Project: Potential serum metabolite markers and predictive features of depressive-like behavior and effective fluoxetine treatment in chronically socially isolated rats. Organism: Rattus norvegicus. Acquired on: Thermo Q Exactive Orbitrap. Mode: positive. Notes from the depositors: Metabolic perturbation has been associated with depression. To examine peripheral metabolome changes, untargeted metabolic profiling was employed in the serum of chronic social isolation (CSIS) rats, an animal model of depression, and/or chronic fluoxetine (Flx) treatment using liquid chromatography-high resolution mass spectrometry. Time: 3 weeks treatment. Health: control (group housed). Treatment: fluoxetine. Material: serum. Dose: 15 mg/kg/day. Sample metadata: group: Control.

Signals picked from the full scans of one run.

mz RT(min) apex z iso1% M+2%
158.154 19.41 3.3e4 - - -
84.061 19.41 2.3e4 - - -
169.097 19.41 1.7e4 - - -
252.126 19.46 3.8e4 - - -
83.069 19.57 6.4e4 - - -
80.948 19.63 7.4e4 - - -
126.091 19.63 4.0e4 - - -
242.925 19.63 2.9e4 - - -
123.091 19.63 2.7e4 - - -
83.072 19.63 2.7e4 - - -
161.128 19.63 2.5e4 - - -
294.938 19.63 2.1e4 - - -
88.076 19.68 1.1e6 - - -
112.092 19.68 4.2e4 - - -
165.112 19.68 2.1e4 - - -
122.060 19.68 2.0e4 - - -
96.057 19.68 1.8e4 - - -
188.175 19.74 1.0e6 1 8 -
144.982 19.74 8.6e5 - - -
113.084 19.74 2.3e5 - - -
139.018 19.74 2.3e5 - - -
215.035 19.74 1.9e5 - - -
136.087 19.74 1.0e5 - - -
217.033 19.74 7.4e4 - - -
134.070 19.74 2.9e4 - - -
68.050 19.74 2.6e4 - - -
83.076 19.74 2.1e4 - - -
148.075 19.74 1.7e4 - - -
86.096 19.90 5.7e5 - - -
103.123 19.90 4.9e5 - - -
61.029 19.90 2.1e5 - - -
102.034 19.90 1.6e5 - - -
134.060 19.90 2.0e4 - - -
124.089 19.96 2.1e5 - - -
133.063 19.96 2.0e4 - - -
83.058 20.01 3.7e5 - - -
159.149 20.01 1.5e5 - - -
167.020 20.01 7.2e4 - - -
123.049 20.01 4.3e4 - - -
207.989 20.01 4.0e4 - - -
184.003 20.01 3.2e4 - - -
100.079 20.01 3.1e4 - - -
170.128 20.01 2.9e4 - - -
125.981 20.01 2.6e4 - - -
166.122 20.01 2.0e4 - - -
149.023 20.01 1.8e4 - - -
245.099 20.01 1.8e4 - - -
130.159 20.07 5.5e5 - - -
84.057 20.07 4.1e5 - - -
122.547 20.07 3.9e5 - - -
140.001 20.07 2.0e5 - - -
185.023 20.07 1.0e5 - - -
168.010 20.07 8.0e4 - - -
167.004 20.07 5.5e4 - - -
83.051 20.07 5.1e4 - - -
200.023 20.07 4.4e4 - - -
340.996 20.07 4.2e4 - - -
310.986 20.07 4.0e4 - - -
326.930 20.07 3.2e4 - - -
81.520 20.07 3.2e4 - - -
111.039 20.07 2.9e4 - - -
102.535 20.07 2.8e4 - - -
143.011 20.07 2.6e4 - - -
209.036 20.07 2.4e4 - - -
145.049 20.07 2.3e4 - - -
175.002 20.07 2.2e4 - - -
178.086 20.07 2.1e4 - - -
83.045 20.07 1.8e4 - - -
125.986 20.12 7.3e5 - - -
114.066 20.12 3.9e5 - - -
222.055 20.12 2.9e5 1 9 -
60.045 20.12 2.9e5 - - -
180.044 20.12 2.3e5 - - -
97.991 20.12 2.0e5 - - -
171.005 20.12 2.0e5 - - -
227.033 20.12 1.8e5 - - -
296.970 20.12 1.8e5 - - -
193.973 20.12 1.6e5 - - -
213.018 20.12 1.2e5 - - -
186.007 20.12 9.2e4 - - -
255.943 20.12 8.6e4 - - -
174.160 20.12 7.8e4 - - -
84.959 20.12 6.1e4 - - -
143.997 20.12 5.2e4 - - -
227.045 20.12 4.6e4 - - -
225.029 20.12 4.2e4 - - -
312.942 20.12 4.1e4 - - -
299.969 20.12 4.0e4 - - -
241.049 20.12 3.8e4 - - -
240.101 20.12 3.4e4 - - -
323.931 20.12 3.3e4 - - -
154.005 20.12 3.1e4 - - -
158.012 20.12 2.9e4 - - -
269.959 20.12 2.8e4 - - -
98.975 20.12 2.7e4 - - -
199.039 20.12 2.7e4 - - -
119.060 20.12 2.2e4 - - -
198.010 20.12 2.0e4 - - -
152.100 20.12 2.0e4 - - -
85.076 20.12 1.9e4 - - -
157.133 20.12 1.8e4 - - -
80.988 20.12 1.8e4 - - -
182.025 20.12 1.8e4 - - -
129.979 20.12 1.8e4 - - -
300.201 20.12 1.7e4 - - -
186.018 20.18 1.6e5 - - -
83.052 20.18 5.4e4 - - -
212.032 20.18 5.3e4 - - -
136.075 20.18 4.7e4 - - -
142.097 20.18 3.6e4 - - -
212.979 20.18 2.5e4 - - -
134.071 20.18 2.4e4 - - -
202.107 20.23 1.9e4 - - -
128.062 20.29 2.3e4 - - -
121.065 20.29 1.9e4 - - -
112.039 20.29 1.7e4 - - -
200.034 20.34 3.8e4 - - -
237.999 20.34 2.7e4 - - -
632.815 20.34 2.1e4 - - -
118.086 20.40 1.3e6 - - -
84.081 20.40 9.3e5 - - -
103.123 20.40 6.3e5 1 6 -
130.159 20.40 5.3e5 - - -
141.113 20.40 2.7e5 - - -
151.096 20.40 2.1e5 - - -
220.934 20.40 5.1e4 - - -
180.065 20.40 3.1e4 - - -
226.164 20.40 3.1e4 - - -
288.921 20.40 2.2e4 - - -
234.950 20.40 1.7e4 - - -
172.058 20.51 1.8e4 - - -
90.055 20.56 5.5e5 - - -
264.960 20.56 3.2e4 - - -
205.041 20.56 1.7e4 - - -
83.069 20.62 4.8e4 - - -
74.060 20.73 4.3e5 - - -
276.195 20.73 2.0e4 - - -
195.138 20.73 1.8e4 - - -
139.018 20.78 4.3e5 - - -
199.180 20.78 5.5e4 - - -
274.139 20.78 3.4e4 - - -
332.947 20.78 2.2e4 - - -
125.042 20.78 1.8e4 - - -
188.175 20.84 7.9e5 1 11 -
228.232 20.84 5.0e4 - - -
156.042 20.84 4.2e4 - - -
242.102 20.84 2.8e4 - - -
152.036 20.84 2.0e4 - - -
184.144 20.84 1.9e4 - - -
238.082 20.84 1.8e4 - - -
187.126 20.84 1.8e4 - - -
144.982 20.89 8.0e5 - - -
114.091 20.89 3.0e5 - - -
141.113 20.89 2.7e5 - - -
151.086 20.89 2.7e4 - - -
195.087 20.89 2.3e4 - - -
133.086 20.89 1.7e4 - - -
83.040 20.95 3.7e4 - - -
218.161 21.00 3.4e4 - - -
114.066 21.06 3.6e5 - - -
204.123 21.06 2.0e4 - - -
130.159 21.11 4.7e5 - - -
213.159 21.17 2.6e4 - - -
64.016 21.22 8.3e5 - - -
84.057 21.22 3.9e5 - - -
130.159 21.28 4.8e5 - - -
90.055 21.28 4.6e5 - - -
141.113 21.28 2.5e5 - - -
112.075 21.28 4.2e4 - - -
128.070 21.33 2.4e5 - - -
80.948 21.33 6.8e4 - - -
83.080 21.33 3.2e4 - - -
238.082 21.33 2.4e4 - - -
221.092 21.33 2.2e4 - - -
72.081 21.39 1.6e6 1 7 -
89.107 21.39 1.3e6 1 6 -
114.066 21.39 2.9e5 - - -
83.070 21.39 4.8e4 - - -
132.081 21.39 2.7e4 - - -
355.154 21.44 9.2e4 1 21 -
60.045 21.50 2.4e5 - - -
107.967 21.55 3.9e4 - - -
130.159 21.61 4.6e5 - - -
74.060 21.61 4.3e5 - - -
114.066 21.61 3.2e5 - - -
61.029 21.61 1.9e5 - - -
135.003 21.61 1.0e5 - - -
184.073 21.61 1.8e4 - - -
83.052 21.66 5.9e4 - - -
81.047 21.72 2.6e4 - - -
123.091 21.77 1.8e4 - - -
132.102 21.83 6.1e5 - - -
83.052 21.83 6.3e4 - - -
83.068 21.83 4.7e4 - - -
236.164 21.83 2.1e4 - - -
83.081 21.88 3.4e4 - - -
90.055 22.00 4.2e5 - - -
64.016 22.11 8.3e5 - - -
61.029 22.11 1.9e5 - - -
115.094 22.11 2.4e4 - - -
